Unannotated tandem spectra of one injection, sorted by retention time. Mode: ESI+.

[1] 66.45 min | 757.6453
739.8208: 999 | 699.7056: 439 | 505.3592: 223
698.7129: 169 | 391.4186: 168 | 390.4365: 148
365.3786: 140 | 392.4220: 136 | 393.3850: 133
697.7979: 128 | 616.7156: 115 | 739.0389: 114
701.6461: 102 | 740.8644: 102 | 721.9723: 85
503.3438: 77 | 394.3820: 71 | 364.4374: 67
700.7615: 62 | 641.8375: 55 | 722.8313: 53
253.0726: 48

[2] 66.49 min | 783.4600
407.4513: 999 | 409.5021: 779 | 766.3785: 710
408.4715: 661 | 342.1482: 196 | 390.4814: 163
340.0829: 134 | 723.7185: 100 | 341.0299: 86
767.0211: 51

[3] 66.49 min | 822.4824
548.5115: 999 | 804.8679: 875 | 763.7629: 407
804.0775: 373 | 642.7784: 243 | 805.8123: 232
551.5907: 207 | 786.9974: 179 | 580.6054: 178
736.5776: 164 | 274.9000: 136 | 523.5043: 124
766.7411: 121 | 521.6381: 118 | 558.2766: 118
566.5778: 109 | 637.6862: 109 | 630.8649: 97
779.7405: 95 | 686.8005: 94 | 634.7131: 94
778.7965: 89

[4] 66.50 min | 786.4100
184.0309: 999 | 768.8821: 178 | 392.4117: 152
767.8667: 127 | 364.3719: 97 | 550.7583: 51
769.7061: 50 | 601.7226: 42 | 699.7964: 41

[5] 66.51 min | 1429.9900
1412.3043: 999 | 855.8009: 476 | 993.9658: 430
575.8378: 419 | 851.9658: 362 | 821.6667: 292
826.6304: 275 | 576.5819: 251 | 841.8582: 242
1411.2933: 239 | 1175.8226: 228 | 853.7500: 228
837.7412: 221 | 809.6166: 209 | 880.7926: 209
1044.3953: 203 | 884.9365: 203 | 1014.2281: 200
855.1686: 199 | 773.6457: 165 | 869.9933: 162
1156.0682: 160

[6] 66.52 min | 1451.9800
876.5850: 999 | 850.6002: 899 | 849.6259: 758
875.6000: 664 | 877.5928: 532 | 602.6320: 359
851.5911: 348 | 576.6205: 324 | 601.6104: 287
575.6088: 282 | 848.6287: 260 | 878.5754: 248
603.6276: 175 | 847.5811: 149 | 577.6175: 99
604.6372: 88 | 879.6028: 86 | 574.6172: 80
573.6160: 74 | 904.6556: 55 | 822.5841: 41

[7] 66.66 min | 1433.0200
1415.3555: 999 | 858.6259: 943 | 886.6417: 607
1176.8033: 512 | 872.7672: 500 | 885.6332: 453
857.6666: 450 | 575.7675: 394 | 1397.4801: 364
607.1024: 358 | 871.7023: 342 | 766.7332: 340
1331.6376: 324 | 874.5298: 312 | 854.9269: 297
1122.1208: 291 | 1127.7689: 288 | 645.5842: 286
547.5315: 268 | 1179.9849: 234 | 1111.0605: 225
576.6448: 225

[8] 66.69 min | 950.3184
251.0944: 999 | 225.0423: 552 | 223.0630: 492
221.0838: 238 | 299.0608: 202 | 239.0944: 156
149.0444: 137 | 281.0503: 101 | 184.0728: 81
355.0691: 66 | 167.0548: 52

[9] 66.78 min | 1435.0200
859.6823: 999 | 1417.3649: 931 | 860.7271: 752
832.6901: 750 | 854.5446: 584 | 841.7177: 470
842.6616: 464 | 834.8124: 433 | 862.6315: 349
575.5886: 346 | 887.7410: 342 | 885.7018: 341
601.7271: 317 | 874.7202: 308 | 833.6554: 291
840.5502: 287 | 882.6785: 286 | 868.5725: 281
827.5486: 279 | 1180.8068: 268 | 604.7280: 260
872.5604: 259

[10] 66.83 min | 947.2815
929.0072: 999 | 930.0519: 991 | 887.8281: 895
911.9860: 350 | 936.7126: 322 | 889.0139: 311
763.9115: 254 | 887.1299: 243 | 783.1122: 228
900.9050: 198 | 810.2706: 190 | 803.8639: 187
607.3511: 182 | 786.9760: 180 | 821.8029: 178
911.1511: 155 | 549.5970: 152 | 800.8807: 152
860.0745: 147 | 864.0724: 135 | 914.2158: 129
694.5995: 129

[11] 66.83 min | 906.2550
355.0694: 999 | 359.0278: 992 | 221.0841: 583
299.0611: 565 | 149.0446: 494 | 225.0425: 446
341.0169: 388 | 239.0946: 377 | 429.0880: 345
285.0091: 332 | 281.0505: 303 | 167.0551: 201
415.0356: 192 | 418.9943: 112 | 400.9835: 105
344.9757: 100 | 295.1028: 59 | 475.0026: 44

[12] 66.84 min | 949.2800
931.6381: 999 | 610.8247: 364 | 890.9607: 257
930.5162: 195 | 871.4811: 180 | 914.9990: 171
889.6306: 165 | 851.0758: 156 | 385.3681: 153
263.2793: 140 | 459.2444: 123 | 627.3262: 118
837.9165: 115 | 807.8943: 113 | 903.9457: 111
904.6539: 105 | 847.1534: 103 | 517.5915: 102
418.4684: 102 | 437.4659: 98 | 700.7048: 91
919.7623: 90

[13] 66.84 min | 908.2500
355.0688: 999 | 359.0273: 983 | 221.0839: 922
149.0444: 786 | 299.0606: 730 | 225.0423: 681
357.0664: 549 | 361.0246: 498 | 239.0943: 481
360.0278: 481 | 356.0691: 446 | 281.0502: 417
285.0087: 393 | 341.0165: 370 | 167.0548: 314
429.0872: 255 | 343.0155: 227 | 301.0579: 225
300.0619: 224 | 431.0853: 224 | 342.0173: 172
430.0880: 172

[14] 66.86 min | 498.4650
498.4660: 999 | 479.5379: 5

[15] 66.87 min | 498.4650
480.5276: 999 | 481.4900: 469 | 438.4713: 303

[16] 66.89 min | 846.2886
221.0839: 999 | 225.0424: 870 | 239.0943: 630
149.0445: 569 | 299.0608: 492 | 184.0729: 399
295.1024: 326 | 281.0505: 258 | 167.0550: 211
355.0688: 120 | 369.1202: 117 | 227.0211: 51
313.1128: 47 | 209.0106: 41 | 285.0089: 40

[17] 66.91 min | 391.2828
149.0286: 999 | 279.1780: 988 | 113.1192: 341
167.0692: 221 | 261.1343: 213 | 373.3804: 65

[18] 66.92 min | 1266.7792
1250.3413: 999 | 666.2452: 296 | 1249.3412: 276
639.6895: 250 | 682.6235: 248 | 1232.1168: 228
1106.9781: 210 | 662.6866: 196 | 641.6428: 193
647.6469: 169 | 1055.0212: 140 | 1209.1571: 124
680.6709: 122 | 1163.8492: 122 | 1207.2721: 122
1251.3589: 121 | 1106.0148: 121 | 612.7140: 119
681.7337: 114 | 1258.5690: 114 | 985.4993: 107
657.5673: 107

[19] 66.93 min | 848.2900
225.0423: 999 | 221.0835: 894 | 149.0444: 733
239.0943: 561 | 299.0608: 361 | 167.0547: 289
281.0502: 224 | 223.0799: 219 | 227.0384: 214
226.0421: 211 | 222.0842: 210 | 184.0726: 204
240.0954: 163 | 301.0599: 153 | 241.0914: 141
300.0623: 125 | 151.0414: 92 | 283.0490: 84
295.1011: 84 | 285.0075: 81 | 282.0498: 71
150.0430: 55

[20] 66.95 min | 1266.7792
1249.1279: 999 | 682.6566: 984 | 1250.2192: 860
1207.3521: 660 | 663.8496: 479 | 654.5791: 421
1001.1268: 409 | 681.6466: 400 | 1196.5970: 348
692.4978: 334 | 1148.2261: 308 | 628.6733: 291
1180.6284: 288 | 662.4101: 282 | 1119.0895: 270
611.3667: 257 | 1081.1248: 256 | 1204.4988: 246
984.9641: 244 | 905.0411: 241 | 653.6371: 239
1193.2365: 236

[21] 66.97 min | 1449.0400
873.6581: 999 | 874.6398: 945 | 872.6334: 679
871.6016: 625 | 856.6682: 488 | 900.6638: 450
854.6061: 440 | 849.6898: 355 | 875.6605: 344
845.5548: 343 | 881.5645: 316 | 876.6953: 296
853.6198: 294 | 899.5972: 293 | 827.5594: 263
847.5250: 248 | 848.5876: 243 | 855.6558: 228
575.6613: 217 | 882.6527: 202 | 850.7404: 193
601.6672: 178

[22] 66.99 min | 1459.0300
871.7798: 999 | 885.6752: 846 | 849.8364: 397
1440.5056: 296 | 870.7585: 292 | 852.6230: 288
853.8391: 274 | 867.7289: 270 | 1357.6219: 249
609.0997: 243 | 1449.1267: 238 | 866.6440: 231
855.0302: 218 | 839.7343: 216 | 1446.2620: 206
864.5217: 199 | 899.6094: 188 | 855.7043: 171
858.9312: 169 | 856.8140: 168 | 771.9075: 168
881.7926: 160

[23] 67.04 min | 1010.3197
237.0732: 999 | 311.0928: 201 | 603.5809: 156
992.0782: 151 | 355.1808: 98 | 993.1243: 93
459.2526: 88 | 341.0940: 86 | 445.2130: 85
385.1050: 81 | 371.0969: 80 | 607.3362: 74
429.1802: 65 | 681.2427: 65 | 408.4843: 59
533.2155: 57 | 281.1189: 52 | 267.0434: 43

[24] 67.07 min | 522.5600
522.6777: 999 | 521.8984: 162

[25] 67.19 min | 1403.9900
1385.7379: 999 | 1386.4733: 820 | 825.5353: 412
1065.9122: 390 | 1368.4219: 366 | 853.8868: 292
1343.3091: 288 | 551.8110: 286 | 1328.0857: 268
819.8636: 225 | 713.9574: 219 | 524.4155: 216
1361.0371: 210 | 764.0912: 204 | 568.7036: 186
827.6011: 182 | 577.6615: 182 | 1359.3961: 181
826.6945: 176 | 1346.5189: 175 | 879.8285: 175
800.6034: 166

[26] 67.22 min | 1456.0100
851.6088: 999 | 879.6306: 868 | 880.6227: 854
852.6173: 777 | 850.6176: 633 | 878.6215: 549
604.6852: 356 | 605.6603: 341 | 576.5884: 326
881.5999: 325 | 849.6393: 252 | 853.6344: 249
577.6029: 229 | 606.6074: 219 | 877.6348: 201
578.5771: 196 | 575.6899: 186 | 603.6819: 98
607.6714: 88 | 834.7634: 43

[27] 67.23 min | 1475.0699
899.6449: 999 | 871.6056: 960 | 900.6189: 822
872.6075: 799 | 853.5878: 661 | 881.6077: 556
882.6354: 543 | 854.6051: 459 | 575.6794: 136
603.6232: 126 | 576.6010: 98 | 604.6531: 89
873.5817: 86 | 1192.9930: 60 | 1457.1776: 55
901.5903: 51 | 899.0079: 46 | 746.6539: 43

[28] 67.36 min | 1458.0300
853.6124: 999 | 1440.2487: 916 | 865.5846: 802
837.5155: 608 | 575.7197: 603 | 881.7075: 598
854.7445: 478 | 852.6276: 452 | 880.8905: 372
1399.3375: 352 | 850.6912: 350 | 847.1301: 348
864.6700: 347 | 607.5980: 341 | 879.6227: 316
1426.0056: 302 | 878.8645: 301 | 883.5645: 295
1389.7705: 288 | 1143.9847: 286 | 963.9561: 260
1331.2964: 253

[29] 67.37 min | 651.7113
369.3817: 999 | 633.6871: 907 | 564.7029: 805
634.7986: 335 | 323.3506: 190 | 632.8491: 147
273.2834: 145 | 355.4066: 120 | 295.3518: 116
324.3069: 113 | 591.7516: 108 | 231.1063: 100
296.3586: 100 | 593.5242: 91 | 525.5511: 85
604.7831: 81 | 327.2813: 80 | 485.5688: 76
483.3595: 71 | 539.7100: 69 | 605.7885: 65
328.3921: 64

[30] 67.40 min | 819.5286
463.5421: 999 | 634.7975: 637 | 801.9623: 595
802.7942: 247 | 800.9845: 219 | 322.0951: 182
633.7834: 145 | 563.6142: 133 | 635.7935: 98
783.8615: 69 | 759.8531: 67 | 721.7991: 67
760.8694: 67 | 184.1304: 63 | 632.7494: 61
664.3375: 59 | 462.3942: 57 | 591.5704: 47
803.8080: 43 | 675.8722: 43 | 763.8575: 43
464.4610: 42

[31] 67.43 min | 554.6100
535.8914: 999 | 536.8943: 55

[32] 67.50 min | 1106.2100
553.6096: 999 | 552.6064: 478 | 554.6129: 469

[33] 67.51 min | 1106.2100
553.7397: 999 | 552.8019: 531 | 554.6912: 513

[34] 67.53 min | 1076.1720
552.6067: 999 | 524.5760: 958 | 296.3307: 312
268.2995: 114 | 534.5968: 62 | 506.5652: 50

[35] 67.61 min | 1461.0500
850.5939: 999 | 885.7361: 939 | 872.6989: 701
1443.4115: 648 | 871.6394: 577 | 886.6093: 573
854.5529: 515 | 1442.5240: 462 | 868.6016: 349
867.6151: 338 | 849.6360: 309 | 860.6897: 295
858.7769: 294 | 1452.5093: 274 | 603.7688: 272
887.5011: 261 | 1376.1375: 253 | 578.6101: 226
869.5372: 216 | 899.5544: 196 | 920.9250: 193
1400.4783: 186

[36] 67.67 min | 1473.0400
871.6570: 999 | 899.7341: 730 | 881.5375: 473
877.6083: 411 | 872.7982: 313 | 853.6649: 305
878.4700: 270 | 879.6892: 269 | 854.7054: 257
880.6886: 256 | 575.6146: 254 | 898.6772: 223
603.6630: 166 | 574.8895: 139 | 846.7900: 129
1455.6472: 128 | 1188.4756: 122 | 850.4857: 115
1340.5825: 104 | 1397.4854: 103 | 870.6443: 98
600.4315: 87

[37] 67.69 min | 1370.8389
1354.4185: 999 | 768.8072: 640 | 1088.1914: 349
1335.6656: 317 | 823.8014: 317 | 1010.0336: 316
1339.2789: 293 | 851.6936: 290 | 1353.6964: 274
1311.3822: 269 | 1253.1587: 268 | 797.7369: 261
766.5959: 261 | 783.9491: 256 | 1287.3757: 256
849.7506: 255 | 1318.4116: 252 | 796.6775: 244
1337.3741: 220 | 1214.3942: 218 | 1275.6626: 214
923.2767: 209

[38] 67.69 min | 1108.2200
554.6126: 999 | 553.6094: 720 | 555.6161: 663
556.6183: 183 | 552.6061: 172 | 297.3339: 44

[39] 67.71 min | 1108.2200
554.7372: 999 | 553.7532: 659 | 555.7168: 655
556.6893: 178 | 552.7643: 172

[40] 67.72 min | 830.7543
812.8867: 999 | 689.7592: 513 | 645.7145: 349
813.8390: 261 | 184.0156: 159 | 770.9836: 159
552.7513: 150 | 579.4320: 147 | 578.5090: 136
794.9915: 118 | 753.6354: 114 | 773.0363: 111
577.6075: 72 | 784.9114: 60 | 723.6788: 60
771.6266: 57 | 688.7911: 51 | 796.1259: 51
492.4990: 51 | 413.3092: 48 | 718.4098: 46
745.7849: 41

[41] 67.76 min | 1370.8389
1353.3218: 999 | 1311.0614: 651 | 1313.3668: 611
1352.3969: 481 | 821.4496: 391 | 760.8953: 343
628.8590: 332 | 804.9539: 313 | 1335.6969: 284
1203.1534: 270 | 1128.9774: 264 | 788.0248: 260
796.7598: 258 | 784.4874: 255 | 740.0736: 233
580.4329: 233 | 522.7330: 228 | 533.5348: 227
1247.1344: 226 | 1285.9150: 218 | 549.4291: 215
786.6066: 210

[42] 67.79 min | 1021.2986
613.6849: 999 | 1003.2365: 610 | 553.7987: 539
552.8239: 382 | 630.6935: 373 | 408.4148: 269
469.7094: 230 | 658.7649: 215 | 656.7720: 214
1004.0502: 177 | 436.3888: 161 | 767.0094: 124
738.7360: 121 | 631.6121: 120 | 754.7917: 118
585.7416: 117 | 659.7357: 112 | 684.6931: 102
614.8403: 99 | 595.7939: 92 | 977.1700: 83
627.6803: 76

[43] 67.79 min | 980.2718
299.0609: 999 | 359.0275: 953 | 355.0692: 804
221.0839: 690 | 149.0445: 686 | 225.0424: 624
281.0503: 543 | 239.0944: 436 | 415.0353: 395
341.0167: 391 | 285.0089: 355 | 167.0550: 269
429.0877: 243 | 344.9755: 197 | 400.9837: 90
418.9939: 81 | 295.1021: 65 | 475.0020: 62

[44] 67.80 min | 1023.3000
1005.0991: 999 | 1006.1904: 219 | 406.3414: 199
878.9822: 190 | 437.4749: 183 | 589.8633: 156
408.3043: 156 | 587.6594: 151 | 722.4797: 133
938.9797: 130 | 685.3676: 125 | 561.6584: 124
461.5006: 121 | 596.7759: 116 | 554.8504: 115
914.4866: 108 | 905.9106: 104 | 616.9578: 104
560.9661: 103 | 977.0850: 100 | 881.8196: 98
447.2248: 98

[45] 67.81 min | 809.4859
435.4883: 999 | 417.5117: 460 | 792.5634: 174
340.0506: 142 | 791.6500: 67

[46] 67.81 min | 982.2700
149.0444: 999 | 299.0607: 743 | 221.0837: 632
225.0424: 602 | 359.0272: 562 | 281.0503: 425
285.0085: 417 | 167.0550: 375 | 239.0942: 307
355.0691: 272 | 360.0276: 263 | 300.0612: 245
341.0163: 239 | 361.0248: 233 | 344.9738: 224
301.0577: 195 | 286.0085: 148 | 283.0473: 128
226.0424: 124 | 227.0385: 118 | 342.0169: 115
282.0513: 115

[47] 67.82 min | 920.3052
221.0839: 999 | 225.0423: 908 | 239.0944: 619
149.0445: 568 | 299.0608: 515 | 295.1024: 292
281.0503: 286 | 167.0550: 232 | 355.0692: 135
369.1207: 114 | 227.0215: 68 | 313.1129: 61
209.0110: 48 | 285.0086: 45

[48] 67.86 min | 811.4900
437.4862: 999 | 794.3098: 793 | 436.5256: 701
417.4783: 457 | 419.4664: 429 | 418.4654: 245
340.0148: 157 | 792.9399: 151 | 752.6680: 122
434.8201: 100 | 341.9977: 99 | 341.1179: 93
751.7256: 83

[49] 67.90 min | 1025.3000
1007.0667: 999 | 1008.0896: 930 | 995.6595: 260
603.5847: 254 | 769.6841: 247 | 740.6495: 232
753.7228: 184 | 947.2111: 181 | 464.5248: 173
989.1949: 167 | 952.1943: 163 | 561.8190: 160
714.8080: 143 | 252.0604: 143 | 617.7859: 142
1009.7146: 139 | 462.4388: 138 | 982.3289: 138
965.8943: 136 | 686.6307: 134 | 629.6819: 131
881.2222: 129

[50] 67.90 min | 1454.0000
274.9687: 999 | 603.5333: 326 | 577.5162: 279
604.5366: 135 | 576.5051: 114 | 256.9579: 113
575.5021: 109 | 605.5419: 80 | 265.2519: 73
95.0853: 52

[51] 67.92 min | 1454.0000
877.6710: 999 | 851.6500: 944 | 878.6398: 552
850.6711: 534 | 849.6383: 430 | 603.6899: 413
577.6400: 325 | 879.6616: 317 | 604.6697: 211
576.6618: 194 | 575.6390: 166 | 605.6689: 99
876.7538: 42

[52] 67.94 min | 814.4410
629.6086: 999 | 183.9863: 930 | 795.9299: 619
796.8512: 559 | 797.7749: 472 | 545.5322: 277
573.6126: 192 | 392.3729: 168 | 519.5839: 150
543.5381: 145 | 517.5165: 108 | 779.8054: 101
547.6068: 95 | 754.7850: 91 | 752.0841: 89
364.3578: 87 | 571.5220: 79 | 756.7101: 73
726.5453: 69 | 752.8356: 63 | 208.0357: 62
491.5114: 62

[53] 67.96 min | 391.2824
279.2205: 999 | 149.0013: 932 | 113.1307: 365
167.0855: 252 | 261.1051: 205 | 373.3523: 47

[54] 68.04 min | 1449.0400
873.6467: 999 | 855.5768: 779 | 871.6006: 620
846.7574: 615 | 874.7117: 567 | 875.6469: 429
849.6506: 417 | 900.6555: 393 | 827.5355: 363
853.7250: 361 | 1427.8524: 358 | 872.6672: 290
862.5323: 265 | 1431.6600: 261 | 786.7974: 250
844.7488: 249 | 850.7284: 234 | 575.5801: 224
821.7576: 210 | 1430.5978: 195 | 847.5962: 161
603.7571: 155

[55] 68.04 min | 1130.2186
578.6218: 999 | 552.6061: 931 | 501.3760: 113
108.0846: 79 | 874.0424: 74 | 205.0360: 73
772.1027: 69 | 1111.4309: 68 | 1112.6676: 67
114.0225: 65 | 170.7866: 63 | 625.6392: 63
419.6838: 60 | 420.6592: 60 | 450.8880: 56
101.0411: 55 | 143.8523: 55

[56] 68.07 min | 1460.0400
1441.8359: 999 | 885.6857: 934 | 849.6047: 817
856.7321: 576 | 1442.5808: 415 | 871.6560: 413
1401.0519: 411 | 854.7943: 342 | 822.0048: 336
899.7552: 314 | 883.9187: 299 | 875.7499: 294
867.4808: 258 | 878.7579: 258 | 882.5938: 232
1421.2571: 200 | 857.6735: 187 | 1175.8738: 182
575.6914: 181 | 1047.2980: 175 | 855.7861: 169
1339.9088: 162

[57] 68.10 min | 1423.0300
847.6038: 999 | 850.6104: 727 | 573.6771: 646
848.7668: 545 | 849.6055: 513 | 1405.4208: 402
875.7787: 377 | 874.7245: 270 | 575.7013: 270
576.6101: 263 | 1404.4417: 234 | 821.7035: 169
602.5206: 168 | 812.9630: 165 | 873.6143: 163
574.6163: 161 | 876.7019: 158 | 830.4879: 157
822.6259: 156 | 828.5778: 131 | 819.0042: 130
836.9640: 127

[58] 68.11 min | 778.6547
743.6893: 999 | 761.0203: 192 | 761.8143: 154
731.7031: 40

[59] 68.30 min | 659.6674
641.7480: 999 | 365.3599: 131 | 449.4834: 118
351.3851: 118 | 393.3653: 117 | 267.2108: 115
281.2913: 115 | 295.2134: 110 | 323.2878: 107
407.4253: 101 | 435.4688: 100 | 379.3916: 99
421.4555: 99 | 623.8032: 94 | 337.2882: 94
309.3134: 93 | 575.6683: 90 | 519.5549: 86
533.5872: 86 | 603.6918: 85 | 642.6815: 83
601.7000: 81

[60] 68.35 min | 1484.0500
274.9683: 999 | 605.5379: 357 | 604.5347: 286
606.5442: 276 | 276.9723: 274 | 1268.4287: 182
256.9591: 146 | 603.5438: 142 | 1457.2185: 136
275.9712: 126 | 265.2518: 75 | 607.5566: 75
95.0849: 70 | 1191.0508: 69 | 985.1385: 67
910.2389: 67 | 402.7987: 66 | 521.8408: 66
1297.1165: 66 | 449.2526: 63 | 106.0543: 61
1233.2882: 60

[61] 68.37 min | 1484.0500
879.6868: 999 | 880.7316: 822 | 878.6743: 558
881.6246: 498 | 604.8051: 408 | 605.6478: 247
606.7430: 215 | 877.8282: 175 | 603.6704: 167
862.7333: 80 | 891.7504: 68 | 875.6537: 64
1466.2810: 64 | 607.6707: 61 | 577.6085: 58
898.0372: 54 | 1201.0951: 51 | 1467.1804: 51
863.7357: 50 | 1399.5991: 49 | 906.9419: 49
908.5841: 49

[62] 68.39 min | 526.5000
526.4974: 999 | 507.5700: 8 | 269.3032: 6
297.3346: 6 | 268.2994: 5

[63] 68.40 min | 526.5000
507.7606: 999 | 511.6522: 859 | 508.8120: 288

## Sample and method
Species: Homo sapiens
MS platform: LTQ Orbitrap Velos
Extract: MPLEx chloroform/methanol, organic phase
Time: 48 h
Method: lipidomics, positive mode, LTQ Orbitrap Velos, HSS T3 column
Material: primary human airway epithelial cells
Treatment: mock infection
Title: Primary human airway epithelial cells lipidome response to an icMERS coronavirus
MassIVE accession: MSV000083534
